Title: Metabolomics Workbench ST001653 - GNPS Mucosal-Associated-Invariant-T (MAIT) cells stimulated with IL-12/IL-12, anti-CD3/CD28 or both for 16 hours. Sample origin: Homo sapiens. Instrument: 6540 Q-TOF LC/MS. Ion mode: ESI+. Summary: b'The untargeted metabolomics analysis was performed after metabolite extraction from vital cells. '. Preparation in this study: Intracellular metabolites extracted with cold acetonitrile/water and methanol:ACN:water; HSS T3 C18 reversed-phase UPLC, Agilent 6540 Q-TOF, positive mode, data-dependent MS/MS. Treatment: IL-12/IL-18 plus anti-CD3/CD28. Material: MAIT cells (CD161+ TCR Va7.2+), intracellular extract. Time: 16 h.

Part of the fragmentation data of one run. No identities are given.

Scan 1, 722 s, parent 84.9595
large, 20-100%: 83.1429, 84.9605

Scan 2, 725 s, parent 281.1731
large, 20-100%: 281.1732
small, 0-20%: 80.9452, 99.0413, 101.0233, 111.0674, 125.0960, 135.0433, 151.0725, 157.0230, 188.1187, 201.8860, 207.8252, 219.0789, 246.8126, 246.8941, 251.1265, 266.1545, 267.1502

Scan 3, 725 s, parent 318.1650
large, 20-100%: 72.0439, 82.0717, 82.9429, 84.9102, 102.0905, 147.0408, 151.9971, 162.0755, 167.0724, 175.0779, 201.2027, 205.0808, 244.8629, 259.1705
small, 0-20%: 147.0685, 193.9142, 232.8864, 284.8756

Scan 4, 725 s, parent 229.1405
large, 20-100%: 67.9250, 72.0794, 116.0691, 136.9286, 147.0171, 156.8871, 174.1079, 229.1384
small, 0-20%: 86.0416, 132.0140, 135.8247, 147.0492, 159.8434, 197.8736, 197.8907

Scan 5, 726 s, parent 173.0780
large, 20-100%: 72.9371, 84.9374, 90.9014, 96.9601, 103.0116, 123.0108, 144.0787, 153.0215
small, 0-20%: 85.9440, 92.9032, 97.0031, 98.0445, 101.9370, 112.9539, 116.9921, 117.0152, 124.9632, 153.0483

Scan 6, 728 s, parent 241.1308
large, 20-100%: 72.0821, 80.9482, 81.0452, 84.0781, 123.0779, 139.9542, 151.1101, 160.9902, 161.9938, 170.9843, 183.1359
small, 0-20%: 123.1155, 151.0756, 153.0236, 162.0489, 171.0355, 183.1701, 200.1533

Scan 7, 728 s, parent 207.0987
large, 20-100%: 73.0645, 84.9589, 92.9647, 96.9376, 110.1065, 124.0382, 135.8688, 144.9120, 174.8716
small, 0-20%: 92.9827, 93.0719, 96.9560, 110.1388, 124.0674, 124.0822, 135.9334, 138.9620, 174.9210

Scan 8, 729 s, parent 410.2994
large, 20-100%: 197.1610, 198.1465, 210.0816, 213.1542, 323.8009, 406.2283, 410.2993
small, 0-20%: 79.0542, 98.0822, 109.0985, 215.1621, 218.9193, 295.1142, 335.1805, 335.2255, 361.0873, 365.8077, 394.3011

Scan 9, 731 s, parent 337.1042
large, 20-100%: 81.0691, 82.9430, 89.0567, 98.9742, 145.0160, 173.0640, 177.0876, 178.0739, 202.1052, 240.1088, 278.8336, 293.1168, 319.1551
small, 0-20%: 67.0148, 98.9973, 186.9703, 191.0656, 202.1427

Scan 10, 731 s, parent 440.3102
large, 20-100%: 85.0648, 227.1756, 440.3088
small, 0-20%: 81.1089, 90.9756, 177.1124, 198.9405, 202.9502, 229.1807, 257.9312, 261.1308, 351.2665, 352.0770, 353.0515, 353.1891, 389.1935, 423.2913, 425.0254

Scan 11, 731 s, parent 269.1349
large, 20-100%: 97.0627, 123.0385, 210.9292, 212.9431, 269.1321
small, 0-20%: 113.9655, 139.0739, 147.1207, 157.1658, 204.9615, 211.0018, 231.2876, 232.9019

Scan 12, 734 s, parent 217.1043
large, 20-100%: 91.0536, 95.0489, 132.9736, 135.0424, 142.1220, 163.0842, 164.1049, 199.9959, 217.1020
small, 0-20%: 107.0486, 133.0072, 137.0783, 137.1025, 163.1294

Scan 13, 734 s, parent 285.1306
large, 20-100%: 62.9803, 83.0473, 93.0696, 125.0578, 135.0783, 140.9187, 164.0797, 168.1371, 197.0600, 211.1067, 215.1214, 251.2079
small, 0-20%: 104.0481, 125.0825, 147.0766, 164.1147, 170.1005, 251.1228

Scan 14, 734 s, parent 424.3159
large, 20-100%: 227.1744, 424.3155
small, 0-20%: 70.0631, 106.9499, 124.1114, 167.0654, 197.1638, 198.1509, 199.1528, 211.1808, 212.1626, 214.1416, 220.9283, 236.0971, 290.9404, 365.8140, 367.7678, 395.3074

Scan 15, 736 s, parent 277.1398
large, 20-100%: 73.0619, 145.0158
small, 0-20%: 120.0807, 123.0776, 123.1017, 132.8989, 154.8994, 157.9134, 161.0939, 188.9801, 201.0452, 248.0940, 248.1872, 259.1268, 277.1370

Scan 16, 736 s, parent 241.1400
large, 20-100%: 62.0368, 93.9740, 128.1078, 163.1113, 177.0902
small, 0-20%: 62.0636, 74.9272, 107.9414, 118.8794, 128.1512, 139.8778, 174.8641, 177.1507, 194.0437, 206.9025

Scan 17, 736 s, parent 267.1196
large, 20-100%: 80.9461, 84.9580, 135.0380, 147.0764, 149.0399, 163.0738, 180.1334, 187.1091, 207.9014, 221.1515, 238.1078, 249.1425
small, 0-20%: 111.0795, 125.0590, 207.9400, 221.2198, 249.1644, 251.0940

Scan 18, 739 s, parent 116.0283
large, 20-100%: 70.0658, 75.0007, 90.9013
small, 0-20%: 60.0474, 81.0345, 90.9244

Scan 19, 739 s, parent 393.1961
large, 20-100%: 143.0941, 144.0070, 195.0292, 197.1619, 198.1465, 202.1026, 251.0872, 295.8666, 301.1394, 316.9060, 333.0852, 335.8347, 349.1935, 355.9535, 359.1747, 361.2322, 375.2094
small, 0-20%: 356.8822

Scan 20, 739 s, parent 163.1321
large, 20-100%: 81.0168, 120.0821, 149.1213
small, 0-20%: 81.0467, 120.1265, 121.1153, 121.1432, 149.1632

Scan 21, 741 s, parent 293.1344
large, 20-100%: 293.1344
small, 0-20%: 90.9757, 108.9967, 186.0756, 214.1008, 232.8309, 233.0766, 235.1288, 244.9676, 245.0315, 272.0923

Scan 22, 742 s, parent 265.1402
large, 20-100%: 70.0642, 81.0676, 83.0487, 99.0429, 144.9147, 153.0868, 171.0307, 178.9070, 180.8624, 183.8300, 207.0972, 225.0465, 235.0934, 265.1376
small, 0-20%: 153.1151, 178.9648, 183.9428, 207.1462

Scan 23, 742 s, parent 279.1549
large, 20-100%: 66.0071, 80.9472, 82.9434, 84.9585, 100.9910, 141.0347, 167.0676, 195.0417, 204.8859, 208.9940, 212.9429, 216.8781, 217.9367, 233.0685, 274.8788
small, 0-20%: 111.0801, 193.9861, 248.1340

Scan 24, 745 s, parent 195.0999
large, 20-100%: 89.0603, 141.0528, 154.8994, 179.0358
small, 0-20%: 89.1047, 95.0835, 101.9052, 105.9697

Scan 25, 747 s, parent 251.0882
large, 20-100%: 83.0483, 99.0813, 108.8978, 188.9313, 195.0305
small, 0-20%: 108.9513, 195.0812, 251.0856

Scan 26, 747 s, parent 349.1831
large, 20-100%: 181.0657, 228.1467, 349.1805
small, 0-20%: 89.0583, 173.0486, 204.0672, 207.0588, 233.9370, 245.1235, 248.8793, 248.9111, 258.8997, 290.8911, 300.8683, 315.1211, 320.1843, 321.2000, 333.1651

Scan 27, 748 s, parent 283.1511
large, 20-100%: 80.0213, 89.0577, 95.0296, 113.0258, 125.0594, 127.9904, 136.0618, 152.0579, 157.0229, 159.0795, 164.0826, 173.0775, 177.0581, 179.0314, 183.0958, 251.1236
small, 0-20%: 80.0594, 166.1219

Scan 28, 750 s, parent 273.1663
large, 20-100%: 273.1658
small, 0-20%: 62.9830, 63.0183, 69.0599, 80.9908, 81.0361, 82.8658, 83.0473, 84.9571, 96.9365, 101.0584, 124.0063, 169.0864, 169.1270, 169.1445, 187.0450, 194.8807, 201.8841

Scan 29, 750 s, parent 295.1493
large, 20-100%: 83.0843, 149.0575, 191.0963, 219.1343, 295.1508
small, 0-20%: 80.0234, 84.9609, 91.0923, 96.9356, 111.0397, 140.9182, 235.1301, 238.2923, 254.0103, 263.0419, 265.1014, 265.7143, 279.1273

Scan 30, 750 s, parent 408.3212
large, 20-100%: 212.1789, 408.3239
small, 0-20%: 80.9475, 150.1966, 154.1200, 154.1445, 198.1486, 198.1758, 211.1807, 221.0461, 261.1236, 278.8884, 295.1494, 302.8211, 315.1098, 319.7657, 351.8675, 394.1421
